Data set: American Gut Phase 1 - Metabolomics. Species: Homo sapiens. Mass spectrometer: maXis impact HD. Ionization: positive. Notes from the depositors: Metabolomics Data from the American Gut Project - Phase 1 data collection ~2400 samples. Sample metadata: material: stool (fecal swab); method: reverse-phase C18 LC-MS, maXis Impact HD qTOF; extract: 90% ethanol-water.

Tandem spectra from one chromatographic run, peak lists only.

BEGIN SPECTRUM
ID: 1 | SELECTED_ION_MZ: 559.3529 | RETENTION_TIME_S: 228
89.060 | 126
133.085 | 133
215.129 | 1000
259.157 | 120
303.184 | 169
523.316 | 280
541.318 | 340
542.326 | 97
557.305 | 127
559.354 | 191
END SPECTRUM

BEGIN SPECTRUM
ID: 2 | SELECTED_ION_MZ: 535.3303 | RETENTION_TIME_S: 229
89.058 | 928
102.068 | 328
103.040 | 236
124.082 | 374
131.075 | 321
133.085 | 1000
155.100 | 210
177.113 | 515
221.135 | 266
254.146 | 275
END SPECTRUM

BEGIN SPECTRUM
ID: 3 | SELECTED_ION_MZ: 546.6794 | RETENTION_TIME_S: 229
80.053 | 366
89.061 | 1000
124.083 | 292
133.086 | 931
146.094 | 366
155.100 | 518
166.090 | 253
177.112 | 592
199.126 | 179
221.136 | 421
END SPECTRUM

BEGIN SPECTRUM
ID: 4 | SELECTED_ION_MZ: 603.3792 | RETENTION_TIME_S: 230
89.059 | 109
133.085 | 94
215.129 | 1000
216.130 | 131
259.152 | 133
303.178 | 95
391.234 | 79
567.339 | 234
585.346 | 191
603.382 | 268
END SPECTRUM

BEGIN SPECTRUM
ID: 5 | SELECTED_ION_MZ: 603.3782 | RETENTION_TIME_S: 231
89.060 | 116
133.088 | 111
215.128 | 1000
216.134 | 119
259.151 | 131
303.182 | 166
347.199 | 68
567.333 | 216
585.352 | 290
603.381 | 281
END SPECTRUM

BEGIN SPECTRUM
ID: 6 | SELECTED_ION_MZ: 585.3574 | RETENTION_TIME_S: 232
89.061 | 940
133.087 | 1000
177.113 | 916
199.125 | 314
210.116 | 319
215.129 | 412
221.135 | 269
243.152 | 305
567.336 | 448
585.349 | 365
END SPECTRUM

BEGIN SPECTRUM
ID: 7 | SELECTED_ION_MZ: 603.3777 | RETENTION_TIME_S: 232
89.060 | 211
133.089 | 128
177.117 | 117
199.129 | 103
215.128 | 1000
216.129 | 117
303.183 | 85
347.207 | 78
567.338 | 125
603.383 | 172
END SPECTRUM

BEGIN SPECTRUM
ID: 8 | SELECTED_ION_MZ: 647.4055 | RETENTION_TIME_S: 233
89.059 | 123
133.085 | 68
215.128 | 1000
216.132 | 100
259.155 | 209
303.182 | 106
611.362 | 168
629.375 | 256
630.373 | 68
647.406 | 709
END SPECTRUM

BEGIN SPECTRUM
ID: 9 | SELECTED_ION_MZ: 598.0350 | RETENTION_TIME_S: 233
87.045 | 235
89.060 | 923
102.068 | 349
133.085 | 1000
177.111 | 877
199.126 | 575
215.130 | 761
221.125 | 239
221.142 | 376
265.168 | 352
END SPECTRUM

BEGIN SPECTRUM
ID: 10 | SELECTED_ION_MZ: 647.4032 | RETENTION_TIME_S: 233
89.061 | 94
133.086 | 122
197.116 | 68
215.128 | 1000
216.130 | 101
259.155 | 129
303.183 | 117
611.366 | 166
629.370 | 160
647.404 | 361
END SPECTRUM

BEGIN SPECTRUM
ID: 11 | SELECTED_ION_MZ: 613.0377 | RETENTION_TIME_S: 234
89.060 | 553
102.068 | 162
131.071 | 169
133.085 | 1000
166.087 | 202
175.094 | 219
177.111 | 409
199.126 | 155
221.142 | 440
613.031 | 193
END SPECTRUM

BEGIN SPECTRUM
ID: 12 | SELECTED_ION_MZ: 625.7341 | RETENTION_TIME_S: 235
89.060 | 167
133.086 | 131
177.116 | 104
246.920 | 116
247.934 | 115
289.946 | 121
393.971 | 151
540.006 | 123
622.030 | 1000
623.031 | 975
END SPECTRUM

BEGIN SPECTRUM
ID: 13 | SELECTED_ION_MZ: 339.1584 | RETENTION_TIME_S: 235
171.132 | 82
176.918 | 75
178.077 | 103
200.110 | 144
251.089 | 70
263.141 | 103
282.097 | 82
305.184 | 77
337.145 | 72
339.159 | 1000
END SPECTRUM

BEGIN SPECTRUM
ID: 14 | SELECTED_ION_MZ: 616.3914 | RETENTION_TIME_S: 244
89.063 | 261
133.088 | 136
229.143 | 1000
243.152 | 178
287.950 | 228
289.150 | 172
331.957 | 178
393.964 | 200
599.368 | 203
616.384 | 583
END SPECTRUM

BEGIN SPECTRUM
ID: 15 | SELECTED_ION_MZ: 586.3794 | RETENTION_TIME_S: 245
89.059 | 191
133.086 | 329
166.088 | 136
177.112 | 215
199.131 | 1000
243.154 | 153
285.155 | 150
464.227 | 373
551.328 | 194
586.371 | 545
END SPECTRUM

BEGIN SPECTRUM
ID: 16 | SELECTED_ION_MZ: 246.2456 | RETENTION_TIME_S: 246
88.075 | 163
106.087 | 54
109.066 | 54
124.089 | 50
136.091 | 63
145.049 | 61
148.088 | 73
228.219 | 52
243.120 | 79
246.244 | 1000
END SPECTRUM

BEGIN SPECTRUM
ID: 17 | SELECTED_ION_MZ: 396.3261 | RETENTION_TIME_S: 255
95.086 | 82
133.102 | 63
217.168 | 80
224.010 | 86
280.036 | 78
293.334 | 92
297.997 | 110
315.187 | 96
322.340 | 82
396.328 | 1000
END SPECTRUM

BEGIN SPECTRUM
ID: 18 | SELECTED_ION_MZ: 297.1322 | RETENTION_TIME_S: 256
95.087 | 154
111.077 | 56
123.080 | 83
142.079 | 70
215.112 | 72
216.087 | 83
219.086 | 81
236.837 | 85
278.067 | 58
297.133 | 1000
END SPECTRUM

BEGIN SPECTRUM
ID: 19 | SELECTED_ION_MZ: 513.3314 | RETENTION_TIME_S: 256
77.948 | 60
102.068 | 58
127.058 | 72
133.087 | 182
143.107 | 1000
144.113 | 159
207.026 | 66
388.190 | 67
430.244 | 69
513.327 | 167
END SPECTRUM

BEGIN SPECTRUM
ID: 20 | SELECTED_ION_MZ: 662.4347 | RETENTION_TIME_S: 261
133.090 | 173
143.106 | 871
144.111 | 259
149.026 | 90
239.146 | 85
259.098 | 88
476.188 | 104
645.401 | 136
659.196 | 99
662.437 | 1000
END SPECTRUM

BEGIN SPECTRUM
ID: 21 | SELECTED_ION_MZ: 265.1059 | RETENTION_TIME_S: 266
171.118 | 86
179.090 | 105
190.966 | 89
194.952 | 70
220.062 | 109
224.894 | 61
232.118 | 67
245.155 | 80
247.164 | 83
265.107 | 1000
END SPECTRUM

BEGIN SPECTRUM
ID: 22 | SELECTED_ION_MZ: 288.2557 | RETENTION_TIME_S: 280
88.071 | 84
174.088 | 72
209.139 | 62
224.239 | 62
242.246 | 268
243.252 | 84
256.201 | 74
270.703 | 122
277.762 | 92
288.254 | 1000
END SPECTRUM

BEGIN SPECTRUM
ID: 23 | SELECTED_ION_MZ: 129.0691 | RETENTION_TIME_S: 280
127.053 | 63
129.070 | 1000
END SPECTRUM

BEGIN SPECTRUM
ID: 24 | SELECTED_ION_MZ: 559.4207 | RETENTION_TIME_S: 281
117.091 | 931
133.085 | 166
145.099 | 228
175.136 | 977
233.173 | 309
291.215 | 378
349.260 | 166
541.391 | 1000
542.398 | 270
559.423 | 332
END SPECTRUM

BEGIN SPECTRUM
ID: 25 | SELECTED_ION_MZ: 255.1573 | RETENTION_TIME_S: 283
85.101 | 63
107.082 | 72
148.074 | 60
151.148 | 78
177.127 | 69
195.135 | 89
199.169 | 72
204.120 | 78
240.127 | 98
255.158 | 1000
END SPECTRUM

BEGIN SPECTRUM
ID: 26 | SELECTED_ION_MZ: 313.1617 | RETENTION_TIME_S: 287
83.074 | 101
91.056 | 141
105.066 | 98
115.065 | 132
121.065 | 92
159.085 | 89
263.139 | 89
288.928 | 106
311.184 | 89
313.166 | 1000
END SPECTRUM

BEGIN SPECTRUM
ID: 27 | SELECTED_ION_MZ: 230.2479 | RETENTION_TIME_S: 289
85.007 | 103
148.091 | 45
150.137 | 65
151.994 | 65
170.913 | 49
195.117 | 54
212.238 | 49
213.185 | 61
225.971 | 47
230.250 | 1000
END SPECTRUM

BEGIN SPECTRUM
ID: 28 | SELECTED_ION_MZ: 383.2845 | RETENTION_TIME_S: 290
171.138 | 1000
172.141 | 139
365.255 | 118
366.258 | 24
END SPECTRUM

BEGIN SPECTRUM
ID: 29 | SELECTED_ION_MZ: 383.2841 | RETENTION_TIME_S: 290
171.138 | 1000
172.143 | 135
365.252 | 130
366.256 | 30
END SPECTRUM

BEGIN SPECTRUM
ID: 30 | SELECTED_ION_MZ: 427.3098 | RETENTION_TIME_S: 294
89.059 | 23
133.087 | 31
171.138 | 1000
172.141 | 117
409.279 | 145
410.285 | 47
427.307 | 23
END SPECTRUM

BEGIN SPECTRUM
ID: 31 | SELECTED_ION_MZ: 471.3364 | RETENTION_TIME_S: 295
89.059 | 28
133.085 | 31
171.138 | 1000
172.142 | 111
453.306 | 180
454.310 | 50
471.337 | 29
END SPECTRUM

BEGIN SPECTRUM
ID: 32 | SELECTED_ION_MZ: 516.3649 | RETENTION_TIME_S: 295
89.060 | 41
133.086 | 49
171.138 | 1000
172.142 | 107
177.113 | 22
497.332 | 191
498.335 | 46
514.359 | 260
END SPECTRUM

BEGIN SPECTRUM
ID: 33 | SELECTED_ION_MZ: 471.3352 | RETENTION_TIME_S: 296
133.088 | 27
171.138 | 1000
172.142 | 99
453.306 | 166
454.312 | 35
471.337 | 26
END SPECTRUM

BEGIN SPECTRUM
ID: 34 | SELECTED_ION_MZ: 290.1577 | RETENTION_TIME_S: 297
161.067 | 176
163.027 | 76
171.139 | 211
183.077 | 141
227.099 | 121
233.067 | 79
242.251 | 143
251.082 | 176
277.098 | 247
290.157 | 1000
END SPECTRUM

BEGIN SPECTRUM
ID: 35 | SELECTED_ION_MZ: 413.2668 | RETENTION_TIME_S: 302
89.063 | 17
127.108 | 27
133.082 | 29
171.138 | 240
172.140 | 23
291.154 | 22
369.726 | 21
402.258 | 40
411.196 | 31
413.266 | 1000
END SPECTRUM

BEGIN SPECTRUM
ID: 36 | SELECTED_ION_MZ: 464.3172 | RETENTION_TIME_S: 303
89.060 | 93
133.088 | 65
171.139 | 1000
172.142 | 101
187.148 | 84
210.113 | 65
325.200 | 98
393.144 | 97
409.155 | 71
414.162 | 122
END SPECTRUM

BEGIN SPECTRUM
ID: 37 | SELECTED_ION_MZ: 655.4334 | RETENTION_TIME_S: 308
98.986 | 102
147.116 | 91
325.254 | 461
326.263 | 161
353.247 | 185
371.258 | 1000
372.260 | 332
389.268 | 411
390.267 | 152
653.267 | 91
END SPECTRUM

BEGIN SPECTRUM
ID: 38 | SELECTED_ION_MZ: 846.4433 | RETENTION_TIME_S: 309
119.085 | 465
133.087 | 52
135.079 | 221
281.143 | 277
415.213 | 1000
416.215 | 158
432.231 | 218
433.245 | 204
437.197 | 445
843.363 | 66
END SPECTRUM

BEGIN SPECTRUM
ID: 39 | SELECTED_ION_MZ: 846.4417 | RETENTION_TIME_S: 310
119.086 | 508
135.079 | 156
147.065 | 102
169.161 | 104
415.210 | 1000
416.214 | 185
432.241 | 344
437.191 | 327
842.433 | 114
844.504 | 89
END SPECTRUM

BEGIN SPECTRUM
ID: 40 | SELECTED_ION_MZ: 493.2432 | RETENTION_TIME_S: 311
102.067 | 80
125.097 | 89
133.101 | 103
242.199 | 87
423.184 | 91
433.213 | 124
434.225 | 83
444.158 | 146
491.235 | 93
493.247 | 1000
END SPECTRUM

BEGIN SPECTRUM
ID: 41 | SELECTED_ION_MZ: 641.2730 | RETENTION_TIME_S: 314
171.117 | 151
199.154 | 150
253.217 | 126
259.170 | 306
323.266 | 136
459.236 | 136
521.232 | 189
581.244 | 104
639.307 | 323
641.276 | 1000
END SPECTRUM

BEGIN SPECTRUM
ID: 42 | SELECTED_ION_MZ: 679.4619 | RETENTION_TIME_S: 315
149.133 | 56
233.154 | 47
335.173 | 41
357.157 | 31
369.104 | 35
379.240 | 32
676.516 | 37
677.290 | 77
677.401 | 53
679.465 | 1000
END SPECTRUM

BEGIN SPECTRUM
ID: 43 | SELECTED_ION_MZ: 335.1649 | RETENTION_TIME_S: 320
95.052 | 92
106.071 | 79
137.125 | 84
143.084 | 97
148.093 | 118
154.043 | 103
221.127 | 76
310.084 | 113
333.208 | 132
335.163 | 1000
END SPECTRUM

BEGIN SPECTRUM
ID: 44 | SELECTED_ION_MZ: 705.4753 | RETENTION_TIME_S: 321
133.088 | 84
161.134 | 163
185.152 | 116
253.217 | 113
355.263 | 130
357.277 | 1000
358.286 | 335
359.280 | 90
373.274 | 210
375.289 | 96
END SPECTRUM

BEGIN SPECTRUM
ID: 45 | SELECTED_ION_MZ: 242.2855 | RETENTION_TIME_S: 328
81.070 | 122
85.099 | 104
97.097 | 56
102.949 | 50
181.160 | 47
200.200 | 50
238.965 | 65
242.287 | 1000
END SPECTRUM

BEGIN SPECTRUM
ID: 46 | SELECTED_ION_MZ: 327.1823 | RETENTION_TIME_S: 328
117.042 | 53
119.087 | 56
128.064 | 70
131.084 | 103
145.109 | 60
169.144 | 72
207.171 | 82
235.123 | 60
325.158 | 84
327.178 | 1000
END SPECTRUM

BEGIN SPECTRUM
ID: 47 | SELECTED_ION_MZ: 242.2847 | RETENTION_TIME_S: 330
83.932 | 81
84.054 | 92
85.104 | 78
86.106 | 72
142.078 | 81
142.180 | 117
213.014 | 56
242.286 | 1000
END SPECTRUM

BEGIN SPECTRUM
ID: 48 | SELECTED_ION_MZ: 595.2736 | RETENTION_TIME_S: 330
131.088 | 94
133.102 | 105
175.152 | 91
254.150 | 112
415.204 | 141
475.232 | 145
475.268 | 96
477.251 | 126
535.264 | 234
595.277 | 1000
END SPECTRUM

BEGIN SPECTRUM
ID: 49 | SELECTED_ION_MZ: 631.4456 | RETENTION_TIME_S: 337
89.060 | 41
133.086 | 59
177.113 | 23
199.170 | 1000
200.172 | 140
613.416 | 177
614.420 | 66
631.445 | 258
END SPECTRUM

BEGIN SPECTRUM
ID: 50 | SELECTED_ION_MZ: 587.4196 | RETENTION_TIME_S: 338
89.060 | 40
133.086 | 46
177.112 | 23
199.170 | 1000
200.172 | 113
569.389 | 155
570.394 | 48
587.419 | 125
END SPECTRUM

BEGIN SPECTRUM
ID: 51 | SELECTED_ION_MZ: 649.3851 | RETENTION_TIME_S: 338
171.116 | 28
199.173 | 46
227.182 | 60
287.204 | 51
317.065 | 32
587.308 | 47
591.365 | 39
646.432 | 46
647.427 | 47
649.379 | 1000
END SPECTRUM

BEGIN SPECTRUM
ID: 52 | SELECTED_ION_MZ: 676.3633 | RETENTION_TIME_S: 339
89.061 | 59
133.087 | 80
177.111 | 44
199.170 | 1000
200.172 | 139
243.197 | 39
349.177 | 43
657.452 | 132
658.446 | 53
674.468 | 787
END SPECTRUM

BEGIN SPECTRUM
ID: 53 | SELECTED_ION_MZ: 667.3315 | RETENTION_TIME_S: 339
199.171 | 323
227.180 | 230
287.201 | 354
347.226 | 226
359.225 | 230
588.305 | 211
607.306 | 299
609.291 | 311
664.336 | 207
667.334 | 1000
END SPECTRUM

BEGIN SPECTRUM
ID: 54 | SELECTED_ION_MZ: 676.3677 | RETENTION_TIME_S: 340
89.061 | 77
133.088 | 56
199.170 | 1000
200.174 | 93
299.200 | 71
349.180 | 95
367.196 | 74
657.447 | 108
658.438 | 57
674.468 | 435
END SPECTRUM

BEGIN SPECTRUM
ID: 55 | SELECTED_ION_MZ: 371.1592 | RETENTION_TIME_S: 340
83.012 | 98
130.074 | 107
133.101 | 95
151.136 | 109
171.009 | 95
207.056 | 104
235.158 | 107
297.173 | 101
350.027 | 92
371.163 | 1000
END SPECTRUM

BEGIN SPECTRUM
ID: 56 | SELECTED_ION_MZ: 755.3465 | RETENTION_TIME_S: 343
89.062 | 183
119.086 | 180
200.155 | 195
243.148 | 167
571.287 | 204
635.304 | 306
695.331 | 396
696.325 | 192
753.380 | 591
755.351 | 1000
END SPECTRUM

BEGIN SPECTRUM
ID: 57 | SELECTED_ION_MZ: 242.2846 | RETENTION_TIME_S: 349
145.116 | 56
181.155 | 53
186.882 | 61
242.286 | 1000
END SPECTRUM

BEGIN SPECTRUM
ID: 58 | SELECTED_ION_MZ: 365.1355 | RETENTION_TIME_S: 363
87.044 | 68
121.100 | 76
181.102 | 76
195.117 | 76
318.237 | 99
325.208 | 79
363.189 | 133
365.138 | 1000
END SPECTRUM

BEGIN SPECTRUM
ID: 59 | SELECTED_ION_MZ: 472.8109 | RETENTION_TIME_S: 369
89.060 | 110
133.087 | 68
144.078 | 22
177.113 | 39
183.174 | 33
210.116 | 32
221.140 | 26
227.201 | 1000
228.203 | 132
464.298 | 26
END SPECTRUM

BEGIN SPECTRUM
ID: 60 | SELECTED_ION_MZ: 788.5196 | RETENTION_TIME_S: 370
89.059 | 269
133.086 | 280
177.111 | 98
227.201 | 1000
228.204 | 149
247.206 | 144
291.230 | 118
451.231 | 74
780.007 | 99
788.522 | 580
END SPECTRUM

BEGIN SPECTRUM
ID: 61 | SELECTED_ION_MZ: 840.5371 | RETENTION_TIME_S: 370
133.086 | 21
227.201 | 77
228.204 | 57
229.208 | 24
639.357 | 26
836.586 | 60
837.502 | 47
837.592 | 32
838.006 | 21
840.537 | 1000
END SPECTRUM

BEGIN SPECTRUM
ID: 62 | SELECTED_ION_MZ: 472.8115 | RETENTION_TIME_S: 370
85.104 | 26
89.059 | 82
133.086 | 119
166.089 | 30
177.114 | 41
183.175 | 55
188.106 | 27
227.200 | 1000
228.205 | 109
464.305 | 35
END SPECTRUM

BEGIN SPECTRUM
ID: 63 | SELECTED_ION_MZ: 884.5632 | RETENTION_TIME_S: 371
133.085 | 18
227.201 | 112
228.204 | 79
229.205 | 29
683.383 | 20
880.609 | 100
881.531 | 20
881.616 | 50
882.035 | 28
884.563 | 1000
END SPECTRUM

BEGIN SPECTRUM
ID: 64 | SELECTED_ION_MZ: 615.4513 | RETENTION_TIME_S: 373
89.060 | 51
133.086 | 45
177.113 | 23
227.201 | 1000
228.205 | 147
597.421 | 123
598.425 | 47
615.452 | 139
END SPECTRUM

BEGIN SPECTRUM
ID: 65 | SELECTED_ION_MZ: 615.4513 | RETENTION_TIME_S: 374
89.060 | 42
133.086 | 53
177.112 | 27
227.201 | 1000
228.204 | 143
597.421 | 182
598.425 | 63
615.451 | 195
END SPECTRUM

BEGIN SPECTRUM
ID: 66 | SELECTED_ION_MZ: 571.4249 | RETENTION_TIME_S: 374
89.060 | 37
133.086 | 38
227.201 | 1000
228.204 | 141
553.396 | 148
554.398 | 44
571.425 | 88
END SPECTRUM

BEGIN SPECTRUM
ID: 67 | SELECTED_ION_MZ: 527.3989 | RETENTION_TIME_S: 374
89.060 | 30
133.086 | 33
177.113 | 22
227.201 | 1000
228.205 | 149
509.369 | 134
510.373 | 41
527.399 | 47
END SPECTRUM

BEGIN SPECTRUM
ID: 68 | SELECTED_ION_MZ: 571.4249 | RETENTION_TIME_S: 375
89.060 | 33
133.086 | 44
227.201 | 1000
228.204 | 153
553.395 | 213
554.399 | 67
571.425 | 134
END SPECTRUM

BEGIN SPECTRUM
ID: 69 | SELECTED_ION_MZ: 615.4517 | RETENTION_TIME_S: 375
89.060 | 44
133.086 | 46
227.201 | 1000
228.205 | 150
597.422 | 115
598.425 | 40
615.451 | 131
END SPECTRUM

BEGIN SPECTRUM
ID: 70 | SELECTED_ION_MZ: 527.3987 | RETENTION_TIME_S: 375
89.060 | 30
133.086 | 34
227.201 | 1000
228.205 | 154
509.370 | 167
510.372 | 52
527.399 | 56
END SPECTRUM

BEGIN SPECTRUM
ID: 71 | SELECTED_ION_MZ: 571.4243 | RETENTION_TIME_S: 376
89.060 | 32
133.086 | 40
177.112 | 21
227.201 | 1000
228.204 | 148
553.395 | 170
554.398 | 52
571.425 | 114
END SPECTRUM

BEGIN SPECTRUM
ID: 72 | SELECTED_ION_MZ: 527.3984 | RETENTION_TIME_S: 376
89.060 | 27
133.086 | 36
227.201 | 1000
228.205 | 160
509.369 | 171
510.371 | 54
527.399 | 54
END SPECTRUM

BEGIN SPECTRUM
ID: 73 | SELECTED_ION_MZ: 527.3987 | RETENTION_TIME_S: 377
89.060 | 29
133.086 | 30
227.201 | 1000
228.205 | 151
509.369 | 162
510.374 | 51
527.400 | 50
END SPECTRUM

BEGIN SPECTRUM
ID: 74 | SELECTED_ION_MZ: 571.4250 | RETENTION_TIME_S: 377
89.060 | 34
133.086 | 38
227.201 | 1000
228.205 | 146
553.396 | 161
554.400 | 51
571.424 | 107
END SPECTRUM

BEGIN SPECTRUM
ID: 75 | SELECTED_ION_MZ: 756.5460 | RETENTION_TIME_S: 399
133.086 | 71
177.116 | 71
183.139 | 96
199.136 | 62
307.265 | 203
325.274 | 295
326.277 | 106
753.405 | 431
754.409 | 263
756.548 | 1000
END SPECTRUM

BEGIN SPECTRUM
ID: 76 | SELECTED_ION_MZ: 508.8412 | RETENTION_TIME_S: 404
89.061 | 99
133.086 | 87
177.113 | 51
188.105 | 52
255.232 | 1000
256.233 | 140
497.844 | 45
500.832 | 68
507.291 | 79
508.841 | 46
END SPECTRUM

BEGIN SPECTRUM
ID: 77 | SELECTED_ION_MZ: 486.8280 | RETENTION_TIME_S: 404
89.059 | 63
95.088 | 36
109.101 | 40
133.088 | 98
177.118 | 42
211.206 | 68
255.232 | 1000
256.235 | 145
257.236 | 35
485.312 | 79
END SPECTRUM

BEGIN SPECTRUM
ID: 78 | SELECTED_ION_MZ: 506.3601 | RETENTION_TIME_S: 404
89.060 | 79
109.101 | 28
133.085 | 71
166.089 | 29
177.114 | 33
221.142 | 31
227.198 | 35
255.232 | 1000
256.236 | 171
500.330 | 50
END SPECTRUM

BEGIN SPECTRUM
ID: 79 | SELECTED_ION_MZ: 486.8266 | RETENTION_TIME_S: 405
89.061 | 106
109.104 | 30
133.086 | 77
166.090 | 44
211.203 | 74
232.128 | 26
233.223 | 28
255.232 | 1000
256.235 | 214
485.314 | 46
END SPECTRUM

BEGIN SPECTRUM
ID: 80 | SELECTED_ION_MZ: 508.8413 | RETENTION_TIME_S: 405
89.060 | 51
133.086 | 88
177.112 | 40
227.204 | 105
255.233 | 1000
256.237 | 125
315.216 | 56
500.825 | 38
507.295 | 73
508.841 | 39
END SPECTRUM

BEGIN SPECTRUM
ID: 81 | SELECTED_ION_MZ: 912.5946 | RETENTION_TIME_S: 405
255.232 | 132
256.237 | 95
257.240 | 30
849.437 | 16
908.643 | 94
909.452 | 51
909.592 | 17
909.645 | 63
910.456 | 40
912.595 | 1000
END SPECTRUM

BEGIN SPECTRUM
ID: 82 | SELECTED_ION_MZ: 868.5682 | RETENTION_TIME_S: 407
255.232 | 86
256.235 | 79
257.239 | 37
639.360 | 20
864.616 | 70
865.620 | 33
868.569 | 1000
END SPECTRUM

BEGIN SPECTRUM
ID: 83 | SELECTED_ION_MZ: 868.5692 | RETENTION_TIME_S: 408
133.088 | 18
255.233 | 78
256.237 | 87
257.236 | 17
639.354 | 27
864.617 | 69
865.621 | 39
868.568 | 1000
END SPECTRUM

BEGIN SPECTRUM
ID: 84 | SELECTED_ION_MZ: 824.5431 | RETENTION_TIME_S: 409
255.233 | 75
256.236 | 64
257.239 | 24
595.329 | 18
820.591 | 62
821.593 | 23
824.544 | 1000
END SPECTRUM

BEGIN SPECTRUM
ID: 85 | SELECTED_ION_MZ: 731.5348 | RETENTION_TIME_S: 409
89.060 | 38
133.086 | 64
177.113 | 25
255.232 | 1000
256.236 | 161
257.239 | 21
713.505 | 74
714.505 | 32
731.534 | 211
END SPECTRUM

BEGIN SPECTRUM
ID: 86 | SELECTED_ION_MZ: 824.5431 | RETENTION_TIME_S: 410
255.232 | 77
256.236 | 61
257.240 | 31
595.331 | 18
820.587 | 52
821.594 | 32
824.543 | 1000
END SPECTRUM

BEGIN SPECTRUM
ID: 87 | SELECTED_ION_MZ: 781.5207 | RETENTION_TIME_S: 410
779.514 | 1000
781.520 | 107
END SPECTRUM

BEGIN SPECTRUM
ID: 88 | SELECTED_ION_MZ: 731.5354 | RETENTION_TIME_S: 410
89.060 | 48
133.086 | 60
177.112 | 27
255.233 | 1000
256.236 | 173
713.506 | 120
714.510 | 44
731.536 | 347
END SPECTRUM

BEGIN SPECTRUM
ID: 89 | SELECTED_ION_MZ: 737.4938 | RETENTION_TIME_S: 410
735.488 | 1000
737.496 | 108
END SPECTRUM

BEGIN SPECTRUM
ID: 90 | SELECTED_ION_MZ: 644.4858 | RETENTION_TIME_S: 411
89.060 | 44
133.086 | 50
177.113 | 21
255.233 | 1000
256.236 | 179
625.453 | 128
626.457 | 41
642.480 | 476
644.485 | 39
END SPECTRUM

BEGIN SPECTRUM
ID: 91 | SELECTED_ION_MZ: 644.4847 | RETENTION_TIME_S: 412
89.060 | 39
133.086 | 42
255.233 | 1000
256.236 | 180
625.453 | 134
626.457 | 52
642.480 | 512
644.486 | 40
END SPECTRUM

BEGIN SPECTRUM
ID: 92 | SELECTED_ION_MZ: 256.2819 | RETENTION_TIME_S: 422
95.086 | 896
102.090 | 563
116.108 | 959
133.083 | 667
147.152 | 750
211.217 | 583
212.117 | 667
238.229 | 375
239.147 | 1000
240.150 | 959
END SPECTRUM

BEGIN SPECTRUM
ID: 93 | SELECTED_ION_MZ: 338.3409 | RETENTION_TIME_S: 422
85.103 | 577
87.043 | 442
97.102 | 481
133.094 | 1000
151.146 | 808
158.121 | 385
177.016 | 423
209.133 | 462
243.736 | 462
321.308 | 519
END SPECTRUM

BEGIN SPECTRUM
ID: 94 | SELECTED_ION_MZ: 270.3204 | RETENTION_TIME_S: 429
132.052 | 28
155.181 | 46
226.254 | 16
264.265 | 40
270.317 | 1000
END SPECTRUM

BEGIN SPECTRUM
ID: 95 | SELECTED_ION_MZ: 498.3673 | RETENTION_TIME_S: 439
89.059 | 90
95.085 | 29
133.087 | 54
166.093 | 39
177.115 | 27
239.234 | 30
283.264 | 1000
284.265 | 98
492.333 | 47
495.322 | 34
END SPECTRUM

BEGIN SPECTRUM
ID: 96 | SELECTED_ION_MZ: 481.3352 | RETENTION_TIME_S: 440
89.060 | 313
133.086 | 250
155.099 | 48
177.112 | 207
221.138 | 67
239.237 | 56
283.263 | 1000
284.269 | 198
285.268 | 40
479.331 | 98
END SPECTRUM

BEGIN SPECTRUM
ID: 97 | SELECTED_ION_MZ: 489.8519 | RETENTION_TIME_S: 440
89.059 | 110
95.086 | 43
133.085 | 159
171.140 | 46
177.112 | 37
199.125 | 43
239.238 | 63
283.262 | 1000
284.266 | 161
488.287 | 101
END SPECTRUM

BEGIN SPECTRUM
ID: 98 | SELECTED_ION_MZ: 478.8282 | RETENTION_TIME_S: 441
83.088 | 34
89.058 | 138
95.087 | 28
107.072 | 26
133.087 | 137
239.236 | 66
283.264 | 1000
284.266 | 154
351.201 | 32
353.218 | 26
END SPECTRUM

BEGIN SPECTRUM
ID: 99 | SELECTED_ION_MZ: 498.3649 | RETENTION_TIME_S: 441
89.059 | 67
133.085 | 76
166.089 | 36
177.111 | 56
239.238 | 44
283.263 | 1000
284.268 | 146
492.329 | 38
495.337 | 43
496.323 | 39
END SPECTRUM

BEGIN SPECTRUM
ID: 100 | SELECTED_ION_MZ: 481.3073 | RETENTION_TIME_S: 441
85.101 | 19
89.060 | 89
133.087 | 110
177.113 | 96
188.107 | 20
239.236 | 63
283.263 | 513
284.267 | 137
479.329 | 20
481.307 | 1000
END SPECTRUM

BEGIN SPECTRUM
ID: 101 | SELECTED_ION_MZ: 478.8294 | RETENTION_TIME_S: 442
89.059 | 134
133.085 | 87
177.113 | 59
239.231 | 40
283.263 | 1000
284.265 | 175
285.270 | 32
470.310 | 48
470.819 | 30
478.825 | 45
END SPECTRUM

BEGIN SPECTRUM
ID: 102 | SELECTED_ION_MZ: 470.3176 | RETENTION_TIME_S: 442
83.086 | 37
89.059 | 101
133.085 | 70
177.111 | 60
210.119 | 42
239.243 | 44
283.263 | 1000
284.264 | 163
467.539 | 48
470.318 | 94
END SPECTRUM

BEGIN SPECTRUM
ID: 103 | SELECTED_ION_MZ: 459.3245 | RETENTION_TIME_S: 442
80.056 | 34
87.045 | 67
89.061 | 164
133.086 | 111
177.112 | 167
221.136 | 38
283.263 | 1000
284.269 | 249
456.790 | 41
457.354 | 49
END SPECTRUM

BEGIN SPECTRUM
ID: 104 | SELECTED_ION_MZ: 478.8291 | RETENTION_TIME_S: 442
89.060 | 84
133.088 | 119
166.092 | 33
177.113 | 57
239.239 | 87
283.264 | 1000
284.267 | 156
285.267 | 43
351.205 | 59
470.311 | 47
END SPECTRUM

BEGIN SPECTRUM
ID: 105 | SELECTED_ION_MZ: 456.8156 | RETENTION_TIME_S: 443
89.059 | 257
117.088 | 55
131.985 | 50
133.086 | 332
177.112 | 229
221.162 | 58
239.239 | 56
283.222 | 51
283.263 | 1000
284.265 | 268
END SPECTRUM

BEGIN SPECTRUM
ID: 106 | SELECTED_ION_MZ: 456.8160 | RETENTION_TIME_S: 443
83.086 | 49
89.059 | 56
133.086 | 194
145.850 | 41
177.112 | 120
232.128 | 64
239.232 | 112
240.118 | 39
283.263 | 1000
284.264 | 245
END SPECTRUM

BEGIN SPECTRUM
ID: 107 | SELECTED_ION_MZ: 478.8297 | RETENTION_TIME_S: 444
89.061 | 146
123.120 | 109
133.083 | 123
166.099 | 73
177.110 | 71
199.168 | 68
239.238 | 91
283.264 | 1000
284.266 | 530
285.215 | 73
END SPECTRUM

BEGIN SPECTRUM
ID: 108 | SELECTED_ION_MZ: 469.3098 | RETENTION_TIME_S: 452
119.082 | 22
137.133 | 26
181.143 | 32
283.233 | 23
309.291 | 46
401.936 | 23
411.309 | 34
466.535 | 195
467.533 | 97
469.313 | 1000
END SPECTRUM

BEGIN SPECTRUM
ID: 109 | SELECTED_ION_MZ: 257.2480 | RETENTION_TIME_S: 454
85.104 | 88
89.057 | 85
103.075 | 166
117.088 | 98
122.040 | 98
139.114 | 94
148.060 | 111
149.133 | 186
241.261 | 121
257.245 | 1000
END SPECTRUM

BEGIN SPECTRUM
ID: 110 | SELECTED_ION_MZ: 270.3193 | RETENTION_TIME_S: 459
83.082 | 42
85.102 | 63
99.117 | 110
135.007 | 71
180.144 | 47
184.888 | 35
268.218 | 33
270.318 | 1000
END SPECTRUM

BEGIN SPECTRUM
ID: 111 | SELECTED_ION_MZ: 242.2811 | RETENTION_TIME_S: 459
85.102 | 119
196.793 | 44
242.284 | 1000
END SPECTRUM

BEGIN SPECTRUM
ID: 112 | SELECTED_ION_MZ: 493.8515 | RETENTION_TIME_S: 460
89.061 | 55
144.078 | 33
177.113 | 61
283.264 | 1000
284.266 | 161
295.703 | 32
322.238 | 32
477.381 | 134
478.381 | 71
482.868 | 32
END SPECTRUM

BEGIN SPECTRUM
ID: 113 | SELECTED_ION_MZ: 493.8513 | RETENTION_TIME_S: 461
87.048 | 151
89.060 | 372
133.086 | 232
157.121 | 133
177.113 | 128
232.131 | 164
283.262 | 1000
373.215 | 174
437.316 | 193
485.347 | 346
END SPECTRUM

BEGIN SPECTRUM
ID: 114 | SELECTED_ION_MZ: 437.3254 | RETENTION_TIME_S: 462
98.958 | 17
98.985 | 198
121.063 | 23
140.018 | 21
176.130 | 28
245.852 | 23
252.822 | 16
318.697 | 20
435.284 | 17
437.324 | 1000
END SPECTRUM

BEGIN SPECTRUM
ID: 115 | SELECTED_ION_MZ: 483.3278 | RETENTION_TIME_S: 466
128.033 | 22
465.344 | 24
480.963 | 21
481.350 | 1000
483.330 | 194
END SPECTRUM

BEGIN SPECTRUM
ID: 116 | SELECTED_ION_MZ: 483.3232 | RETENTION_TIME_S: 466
89.055 | 31
107.068 | 24
133.081 | 28
256.191 | 27
364.856 | 24
393.217 | 25
465.377 | 30
480.546 | 34
481.271 | 30
481.348 | 1000
END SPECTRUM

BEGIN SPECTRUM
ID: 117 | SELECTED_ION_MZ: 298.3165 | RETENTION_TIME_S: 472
83.077 | 63
121.102 | 68
206.103 | 95
238.125 | 53
240.235 | 68
256.264 | 1000
257.269 | 130
274.282 | 58
279.204 | 55
298.313 | 551
END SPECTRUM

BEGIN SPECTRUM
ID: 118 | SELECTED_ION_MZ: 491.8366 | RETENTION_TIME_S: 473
89.060 | 234
133.084 | 245
171.140 | 160
177.115 | 106
227.201 | 295
283.264 | 92
297.277 | 121
309.186 | 65
311.295 | 1000
312.295 | 227
END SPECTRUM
